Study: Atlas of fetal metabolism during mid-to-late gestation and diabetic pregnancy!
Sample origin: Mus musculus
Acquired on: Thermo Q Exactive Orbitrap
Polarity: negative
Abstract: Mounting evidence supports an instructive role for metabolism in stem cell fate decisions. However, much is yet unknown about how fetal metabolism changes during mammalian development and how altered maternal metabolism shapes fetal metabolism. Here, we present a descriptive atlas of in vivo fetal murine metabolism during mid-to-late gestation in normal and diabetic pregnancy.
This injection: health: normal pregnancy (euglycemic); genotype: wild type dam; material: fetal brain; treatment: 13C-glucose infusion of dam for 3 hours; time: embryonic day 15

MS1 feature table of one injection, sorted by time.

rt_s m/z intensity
268 152.001 1.1e7
268 119.033 3.6e5
271 89.023 4.5e7
271 92.033 1.9e7
271 130.086 1.1e7
271 193.070 1.8e6
274 306.057 1.4e6
274 146.044 6.6e5
274 217.082 4.2e5
277 103.013 4.5e5
280 128.034 2.0e6
287 155.008 7.6e5
287 156.012 2.7e5
290 166.053 2.9e6
290 187.071 5.9e5
290 144.029 4.6e5
293 146.044 8.5e6
293 178.071 6.9e5
296 267.073 3.3e5
299 189.039 9.8e5
302 124.990 2.8e6
305 203.081 3.8e6
305 373.001 6.5e5
311 389.048 2.9e6
311 199.066 3.8e5
311 199.046 2.9e5
311 198.962 2.8e5
315 199.036 4.1e7
315 399.081 9.4e6
315 407.067 3.3e5
315 303.010 3.3e5
318 391.063 3.4e6
318 421.063 5.4e5
318 410.124 3.3e5
318 199.005 3.0e5
318 199.027 2.7e5
318 199.113 2.7e5
321 383.045 1.5e6
321 221.018 4.2e5
321 199.029 2.7e5
324 191.018 1.4e7
324 129.018 5.7e6
324 85.028 2.7e5
327 242.077 1.7e6
327 163.060 1.1e6
330 294.992 5.7e5
330 443.106 3.6e5
330 173.055 3.3e5
333 116.070 6.1e6
333 372.969 3.1e5
336 243.061 1.3e6
336 151.025 5.2e5
340 128.070 3.4e5
343 94.979 2.2e6
343 168.076 3.2e5
346 105.018 3.5e5
346 179.055 3.1e5
352 94.979 2.3e6
352 254.014 4.1e5
352 254.033 3.9e5
352 172.956 3.7e5
355 226.038 4.6e5
359 114.055 1.2e7
359 180.065 6.2e6
359 270.064 1.2e6
359 383.121 6.8e5
359 202.047 4.9e5
359 391.153 4.5e5
359 354.030 4.0e5
365 139.042 5.8e5
365 138.038 3.6e5
365 151.060 3.3e5
368 164.037 4.0e5
368 341.170 3.1e5
371 287.051 3.2e6
371 111.018 4.1e5
374 163.023 2.3e6
374 133.013 8.9e5
374 103.002 4.8e5
378 222.097 2.9e6
378 101.023 1.7e6
378 173.092 1.5e6
378 383.113 3.2e5
381 135.028 2.3e7
381 327.056 1.5e6
384 245.042 1.8e6
384 167.020 1.5e6
384 279.052 1.0e6
384 303.057 4.9e5
384 211.000 4.7e5
384 181.027 2.8e5
387 174.039 4.1e5
387 102.054 3.3e5
390 96.968 4.0e6
390 165.039 1.1e6
390 196.073 3.5e5
393 270.945 1.1e6
393 320.091 6.3e5
393 197.807 3.2e5
397 145.013 1.8e6
397 208.985 7.4e5
397 246.056 4.3e5
406 242.033 1.0e7
406 208.933 1.2e6
406 217.047 1.1e6
406 192.050 8.5e5
406 226.011 7.0e5
406 189.003 6.1e5
406 308.098 5.4e5
406 210.930 5.0e5
406 181.070 4.5e5
406 176.008 4.2e5
406 117.018 3.8e5
406 161.008 3.1e5
406 144.005 3.0e5
409 118.049 1.9e7
409 226.995 8.5e6
409 157.035 1.3e6
409 288.119 4.5e5
409 189.087 3.4e5
409 292.015 3.3e5
409 206.029 3.0e5
409 259.090 3.0e5
409 99.007 2.9e5
409 115.002 2.7e5
412 195.050 2.2e7
412 275.053 1.0e6
412 173.008 8.4e5
412 387.077 8.0e5
412 299.024 3.8e5
412 381.071 3.4e5
412 322.094 3.2e5
412 383.045 3.1e5
416 310.077 9.5e5
416 271.003 8.2e5
416 297.971 4.0e5
416 292.066 3.3e5
416 282.050 2.8e5
419 190.031 3.4e5
422 364.091 1.1e6
425 124.000 1.6e6
425 124.018 9.0e5
425 123.999 6.0e5
425 874.092 3.0e5
428 171.005 3.0e6
428 124.043 2.8e6
428 130.049 2.6e6
428 123.969 1.7e6
428 624.063 9.5e5
428 123.986 6.5e5
428 506.122 5.5e5
428 123.967 5.0e5
428 749.078 4.7e5
428 163.998 4.3e5
428 335.094 3.3e5
428 250.019 3.0e5
431 124.006 2.8e8
431 249.021 3.8e7
431 125.009 6.0e6
431 318.095 5.6e6
431 499.049 3.3e6
431 381.109 3.0e6
431 125.005 1.9e6
431 79.955 1.8e6
431 298.023 8.8e5
431 125.003 8.3e5
431 374.035 5.0e5
431 256.094 4.7e5
431 197.021 3.8e5
434 88.039 1.4e7
434 316.033 3.3e6
434 123.991 2.4e6
434 124.001 2.1e6
434 505.104 1.5e6
434 124.009 1.3e6
434 123.971 9.2e5
434 147.067 7.3e5
434 630.118 6.4e5
434 124.012 6.4e5
434 123.997 5.7e5
434 755.133 3.0e5
437 91.049 1.9e6
437 124.022 1.2e6
437 387.163 4.6e5
437 88.030 2.8e5
439 300.038 9.1e6
439 359.041 4.5e6
439 123.991 2.1e6
439 124.041 1.9e6
439 358.045 1.2e6
439 511.159 6.8e5
439 386.145 6.0e5
439 255.076 5.9e5
439 254.014 3.7e5
439 787.114 3.6e5
439 636.173 3.1e5
443 175.023 1.0e8
443 130.061 2.1e7
443 88.039 2.1e7
443 174.016 5.1e6
443 346.054 4.6e6
443 115.002 1.1e6
443 471.068 7.0e5
443 190.034 6.9e5
443 261.131 6.2e5
443 365.035 3.6e5
443 349.040 3.2e5
446 145.060 2.0e7
446 351.056 8.4e6
446 662.099 2.6e6
446 175.031 6.5e5
446 148.070 6.0e5
446 174.964 5.7e5
446 127.050 4.9e5
446 175.030 3.9e5
446 540.052 3.2e5
449 131.045 5.2e6
449 367.050 2.5e6
449 94.979 2.2e6
449 371.082 1.5e6
449 175.084 1.0e6
449 175.047 8.0e5
449 108.011 6.9e5
449 175.000 4.5e5
449 113.034 4.1e5
452 165.018 8.0e5
452 379.067 5.2e5
452 350.048 3.3e5
452 174.996 2.8e5
455 112.050 1.0e6
455 385.061 9.5e5
458 154.061 1.0e6
458 431.089 8.3e5
458 150.057 4.7e5
458 218.066 4.1e5
461 322.077 4.9e5
461 152.533 4.7e5
461 364.087 3.5e5
464 146.044 5.3e7
464 306.075 1.0e7
464 96.968 8.0e6
464 338.072 6.2e5
464 286.059 5.3e5
464 307.072 3.4e5
467 188.055 3.4e6
467 161.044 1.4e6
467 146.024 5.8e5
467 231.061 5.6e5
467 104.061 5.6e5
467 163.051 4.6e5
467 148.031 2.9e5
467 489.140 2.7e5
470 96.968 2.2e7
470 214.047 8.0e6
470 261.072 5.1e5
473 146.044 7.3e7
473 148.051 2.9e7
473 147.048 2.4e7
473 149.054 8.7e6
473 132.029 5.0e6
473 102.054 3.4e6
473 150.058 3.1e6
473 128.034 3.0e6
473 104.034 2.7e6
473 329.111 2.4e6
473 331.117 1.1e6
473 427.123 1.1e6
473 134.035 1.0e6
473 103.058 1.0e6
473 130.040 9.7e5
473 330.114 9.3e5
473 129.037 8.0e5
473 168.042 5.1e5
473 397.113 4.3e5
476 174.039 6.6e7
476 244.058 3.5e7
476 182.057 7.8e6
476 122.984 1.7e6
476 78.958 1.5e6
476 152.010 8.6e5
476 225.063 7.9e5
476 280.035 7.3e5
476 146.026 6.7e5
476 135.039 6.2e5
476 110.984 5.6e5
476 146.038 5.3e5
476 365.123 4.9e5
476 200.068 4.6e5
476 145.999 3.5e5
476 95.960 3.0e5
476 96.993 2.8e5
476 96.958 2.8e5
479 130.049 1.7e6
479 174.063 8.5e5
479 174.013 8.0e5
479 74.023 7.5e5
479 174.100 7.0e5
479 146.063 4.5e5
482 160.060 4.2e6
482 174.031 6.3e5
482 115.002 6.1e5
482 174.046 4.4e5
485 174.039 1.0e8
485 132.029 1.7e7
485 133.032 4.6e6
485 134.035 3.6e6
485 177.049 9.9e5
485 114.018 6.6e5
485 88.039 5.6e5
485 178.053 4.4e5
485 175.036 3.6e5
485 156.029 3.5e5
485 315.095 2.9e5
488 135.039 1.2e6
488 134.046 8.9e5
488 173.979 7.6e5
488 174.102 4.8e5
492 115.002 5.4e5
492 300.048 4.7e5
494 487.098 1.4e6
494 366.066 5.4e5
494 384.077 3.9e5
498 191.018 9.4e6
498 171.005 4.4e6
498 129.018 3.6e6
498 87.007 4.3e5
498 111.007 3.7e5
500 209.029 4.3e6
500 363.032 1.0e6
500 381.043 7.9e5
500 429.056 3.8e5
504 401.056 1.6e6
504 419.066 1.2e6
504 383.045 9.2e5
504 150.993 5.4e5
507 210.027 7.4e6
507 323.027 1.7e6
507 192.017 5.2e5
507 119.024 4.6e5
507 258.038 3.0e5
510 606.072 8.9e6
510 147.028 5.9e6
510 94.979 2.0e6
510 302.533 1.4e6
510 298.023 9.9e5
510 609.082 7.7e5
510 316.033 7.4e5
510 612.092 5.0e5
510 84.008 3.2e5
510 611.089 3.1e5
510 253.013 2.7e5
513 140.010 1.4e7
513 426.021 9.4e6
513 117.018 3.5e6
513 118.021 1.1e6
513 119.024 8.9e5
513 346.054 4.5e5
516 112.039 1.4e6
516 190.017 1.2e6
516 115.049 5.8e5
516 243.026 3.5e5
516 351.046 2.8e5
520 239.033 9.9e5
520 193.027 4.4e5
520 139.966 3.8e5
520 139.991 2.9e5
523 140.010 4.3e7
523 281.030 4.9e6
523 145.013 3.1e6
523 78.958 2.3e6
523 147.019 1.0e6
523 422.049 3.9e5
523 303.012 2.8e5
526 146.016 1.1e6
526 101.023 8.9e5
526 102.026 3.7e5
526 148.023 3.6e5
526 140.053 3.2e5
526 140.004 2.9e5
529 96.968 3.6e6
532 237.988 2.4e6
532 333.058 1.0e6
535 322.043 3.5e5
535 335.964 3.3e5
538 136.022 1.6e6
538 96.993 2.8e5
538 307.006 2.8e5
542 133.013 4.8e7
542 96.968 2.0e7
542 117.009 3.6e5
545 194.945 2.1e7
545 179.055 1.7e7
545 292.922 9.0e6
545 176.935 5.0e6
545 445.051 2.3e6
545 277.032 2.2e6
545 254.912 1.1e6
545 390.899 1.0e6
545 356.998 8.2e5
545 334.878 6.5e5
